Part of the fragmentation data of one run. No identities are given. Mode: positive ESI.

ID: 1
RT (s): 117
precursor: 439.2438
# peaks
	(135.0799 5)
	(207.1004 4)
	(263.1268 4)
	(319.1933 100)
	(337.2035 26)
	(379.2142 12)
	(439.2463 36)

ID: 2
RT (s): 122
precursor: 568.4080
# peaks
	(104.1079 4)
	(184.0721 15)
	(492.3440 6)
	(509.2666 4)
	(510.3542 100)
	(568.4105 12)

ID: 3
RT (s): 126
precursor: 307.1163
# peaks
	(55.0556 6)
	(67.0565 22)
	(69.0334 11)
	(81.0377 3)
	(83.0502 16)
	(85.0311 9)
	(95.0848 7)
	(105.0716 8)
	(111.0422 12)
	(133.0647 100)
	(151.0722 12)
	(159.0804 5)
	(173.0430 23)
	(187.0284 8)
	(307.1142 66)

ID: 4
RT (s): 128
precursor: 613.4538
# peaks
	(83.0603 3)
	(83.0716 4)
	(104.1072 4)
	(119.0849 4)
	(333.2003 4)
	(335.1323 14)
	(392.3546 11)
	(419.1951 4)
	(441.3380 10)
	(531.3588 18)
	(531.3983 4)
	(542.4482 4)
	(553.0990 11)
	(553.2530 100)
	(553.3506 20)
	(560.4714 20)
	(578.4850 54)
	(595.4335 16)
	(596.4903 27)
	(611.4760 7)

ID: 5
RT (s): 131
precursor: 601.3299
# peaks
	(71.0619 27)
	(111.0978 1)
	(119.0838 1)
	(301.2091 1)
	(323.2726 2)
	(344.0886 1)
	(345.2092 7)
	(363.2239 2)
	(416.2524 2)
	(438.2053 2)
	(455.2520 1)
	(473.2623 1)
	(533.2836 1)
	(541.2971 4)
	(541.3186 1)
	(541.3705 2)
	(557.4171 1)
	(583.3539 3)
	(583.4796 6)
	(601.3271 100)

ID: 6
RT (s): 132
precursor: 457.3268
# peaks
	(295.1942 42)
	(296.1978 100)
	(313.2054 25)
	(314.2094 34)
	(332.2205 4)
	(336.2121 5)
	(337.2233 9)
	(355.2252 24)
	(356.2147 21)
	(374.2284 6)
	(374.2711 3)
	(397.1948 6)
	(397.2791 10)
	(399.3076 9)
	(439.2974 3)

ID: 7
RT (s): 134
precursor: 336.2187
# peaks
	(225.1146 5)
	(295.1940 100)
	(296.1972 3)
	(313.2043 35)
	(331.2166 9)
	(336.2232 4)

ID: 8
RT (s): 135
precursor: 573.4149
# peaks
	(124.9987 1)
	(133.1006 1)
	(184.0721 7)
	(217.0518 1)
	(279.0527 2)
	(295.1960 1)
	(387.3219 1)
	(453.1821 16)
	(457.3690 1)
	(459.3443 1)
	(471.1947 9)
	(513.2216 2)
	(513.2452 1)
	(513.3196 2)
	(513.3440 1)
	(519.4181 1)
	(532.1619 1)
	(537.4274 1)
	(546.3510 1)
	(555.4380 5)
	(573.4158 100)

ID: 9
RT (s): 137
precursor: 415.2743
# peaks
	(119.0854 8)
	(295.1938 100)
	(313.2046 45)
	(331.2140 7)
	(355.2157 14)
	(355.2502 4)
	(373.2262 4)

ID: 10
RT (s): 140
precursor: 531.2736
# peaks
	(119.0855 70)
	(133.0646 12)
	(235.1476 3)
	(263.1266 3)
	(307.1170 3)
	(397.2005 7)
	(411.1785 6)
	(472.3055 2)
	(531.2739 100)

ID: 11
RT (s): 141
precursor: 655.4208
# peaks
	(59.0627 1)
	(285.1253 1)
	(301.1408 5)
	(301.2108 4)
	(371.2101 1)
	(377.2665 7)
	(385.1768 1)
	(506.3697 1)
	(513.1456 1)
	(524.3712 6)
	(546.3390 1)
	(554.2532 1)
	(595.2516 1)
	(595.3301 1)
	(613.2521 1)
	(615.4646 3)
	(637.3049 7)
	(637.4084 3)
	(655.4216 100)

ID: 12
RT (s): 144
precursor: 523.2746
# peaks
	(59.0620 18)
	(104.1066 15)
	(133.0869 3)
	(184.0723 92)
	(185.0751 8)
	(235.1484 3)
	(258.1085 3)
	(327.1996 17)
	(381.2893 3)
	(403.2134 100)
	(421.2213 7)
	(441.7693 4)
	(455.1373 5)
	(463.2221 21)
	(463.3075 6)
	(465.2321 8)
	(469.4108 8)
	(479.2337 3)
	(481.2260 7)
	(487.4149 8)
	(491.3652 3)
	(505.3467 13)
	(505.4201 27)
	(506.3584 48)
	(523.2713 84)

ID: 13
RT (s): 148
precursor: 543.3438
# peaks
	(86.0979 1)
	(104.1077 12)
	(105.1102 1)
	(162.9475 2)
	(184.0738 2)
	(192.9568 1)
	(240.0995 1)
	(290.9350 1)
	(316.9497 1)
	(323.2277 1)
	(329.2092 1)
	(341.3027 4)
	(346.0182 1)
	(373.1960 1)
	(376.0238 1)
	(403.1957 1)
	(447.2164 1)
	(447.2853 1)
	(459.2171 4)
	(460.2239 1)
	(465.2284 1)
	(477.2296 1)
	(483.1840 1)
	(484.2679 1)
	(503.2411 2)
	(504.8028 1)
	(506.2913 3)
	(506.3599 13)
	(507.3582 2)
	(513.8060 7)
	(514.3082 2)
	(541.6021 1)
	(543.3436 100)

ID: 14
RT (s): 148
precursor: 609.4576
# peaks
	(71.0760 1)
	(86.0981 23)
	(104.1073 1)
	(198.0888 2)
	(219.1740 1)
	(327.2268 2)
	(341.3118 1)
	(524.3654 1)
	(538.3848 10)
	(607.4832 1)
	(609.4597 100)

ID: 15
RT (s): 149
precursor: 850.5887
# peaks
	(465.2331 18)
	(487.2796 16)
	(546.3524 70)
	(568.3354 7)
	(850.5886 100)

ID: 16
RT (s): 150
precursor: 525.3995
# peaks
	(86.0976 4)
	(104.1078 25)
	(105.1107 7)
	(124.9998 7)
	(184.0733 100)
	(185.0761 32)
	(342.3079 7)
	(448.2895 3)
	(507.3627 53)
	(523.6863 4)

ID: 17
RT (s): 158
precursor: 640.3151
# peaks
	(338.0262 2)
	(339.0285 3)
	(340.0295 1)
	(394.0890 1)
	(395.0892 2)
	(396.0941 2)
	(471.1198 1)
	(472.1246 2)
	(527.1838 5)
	(528.1870 10)
	(583.2459 11)
	(584.2501 42)
	(640.3123 100)

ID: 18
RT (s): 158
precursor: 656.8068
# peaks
	(393.0834 3)
	(525.1790 10)
	(526.1832 4)
	(527.1857 5)
	(528.1869 5)
	(581.2411 39)
	(582.2424 11)
	(583.2474 19)
	(584.2501 27)
	(637.3034 100)
	(638.3062 22)
	(639.3095 27)
	(640.3116 87)
	(654.3304 12)
	(656.8080 19)

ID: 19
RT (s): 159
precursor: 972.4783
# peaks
	(581.2401 13)
	(637.3028 100)
	(638.3066 18)
	(654.3298 28)
	(655.3326 5)
	(972.4771 18)

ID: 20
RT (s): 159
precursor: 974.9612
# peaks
	(581.2404 14)
	(637.3029 100)
	(638.3054 18)
	(654.3287 17)
	(655.3317 3)
	(659.2842 73)
	(660.2877 12)
	(966.4428 3)
	(974.9544 59)

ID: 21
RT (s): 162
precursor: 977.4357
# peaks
	(659.2870 100)
	(660.2906 20)
	(977.4372 69)

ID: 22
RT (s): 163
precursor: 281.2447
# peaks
	(57.0739 3)
	(81.0720 5)
	(83.0853 3)
	(95.0876 3)
	(121.0271 6)
	(122.0309 4)
	(123.0349 4)
	(133.1024 3)
	(149.0225 56)
	(150.0262 68)
	(151.0276 100)
	(179.1846 3)
	(180.9774 6)
	(207.0900 18)
	(221.2278 4)
	(245.2241 10)
	(263.2375 12)
	(281.2424 20)

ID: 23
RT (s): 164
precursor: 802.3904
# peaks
	(166.0853 4)
	(337.0197 9)
	(393.0803 10)
	(469.1056 6)
	(525.1732 47)
	(581.2391 80)
	(637.3022 14)
	(659.2862 81)
	(660.2868 42)
	(717.2466 20)
	(742.2904 42)
	(742.3951 8)
	(742.4421 5)
	(793.8984 4)
	(802.3930 100)

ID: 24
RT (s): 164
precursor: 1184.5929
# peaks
	(119.0859 4)
	(397.2019 4)
	(531.2720 100)
	(548.2997 8)
	(637.3040 22)
	(654.3301 10)
	(1184.5953 49)

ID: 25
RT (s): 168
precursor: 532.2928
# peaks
	(119.0856 100)
	(120.0889 38)
	(133.0646 18)
	(134.0680 7)
	(235.1474 3)
	(236.1514 4)
	(263.1271 4)
	(264.1304 3)
	(307.1168 5)
	(308.1216 5)
	(397.2019 4)
	(398.2044 12)
	(411.1802 4)
	(412.1830 10)
	(473.2989 4)

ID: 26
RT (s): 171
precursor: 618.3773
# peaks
	(88.0768 19)
	(88.1133 100)
	(119.0857 21)
	(133.0647 5)
	(219.1736 6)
	(263.1272 5)
	(307.1172 4)
	(337.2356 4)
	(338.2377 8)
	(340.2539 4)
	(382.1722 8)
	(397.1987 9)
	(400.1832 6)
	(411.1792 4)
	(531.2732 63)

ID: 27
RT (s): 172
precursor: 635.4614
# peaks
	(59.0614 1)
	(337.2060 1)
	(355.2143 9)
	(373.2246 4)
	(419.1859 1)
	(553.2545 9)
	(575.2202 1)
	(575.3197 1)
	(579.2245 1)
	(635.4600 100)

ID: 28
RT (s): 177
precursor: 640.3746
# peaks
	(102.0902 1)
	(102.1277 33)
	(297.2418 1)
	(311.2889 2)
	(429.3729 1)
	(528.1919 5)
	(539.2516 3)
	(543.0812 2)
	(580.2712 4)
	(580.3256 2)
	(584.2523 8)
	(587.5043 2)
	(640.3765 100)

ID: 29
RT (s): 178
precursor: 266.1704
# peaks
	(122.0285 3)
	(149.0234 83)
	(150.0252 54)
	(266.1718 100)

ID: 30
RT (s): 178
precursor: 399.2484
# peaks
	(100.1135 3)
	(119.0851 21)
	(120.0872 7)
	(120.0960 5)
	(121.1034 5)
	(125.0955 3)
	(129.0680 7)
	(145.0984 5)
	(175.0165 8)
	(180.9792 12)
	(199.0722 12)
	(255.1908 7)
	(256.9644 39)
	(269.1830 10)
	(274.9733 26)
	(299.1612 46)
	(310.3088 11)
	(338.8882 17)
	(338.9692 93)
	(339.9685 6)
	(356.9919 17)
	(357.0101 17)
	(381.1600 12)
	(381.3116 22)
	(399.2495 100)

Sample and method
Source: Homo sapiens
Preparation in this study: Serum lipid extraction.
Clinical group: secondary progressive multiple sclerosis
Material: serum
Method: LC-QTOF positive mode
Study: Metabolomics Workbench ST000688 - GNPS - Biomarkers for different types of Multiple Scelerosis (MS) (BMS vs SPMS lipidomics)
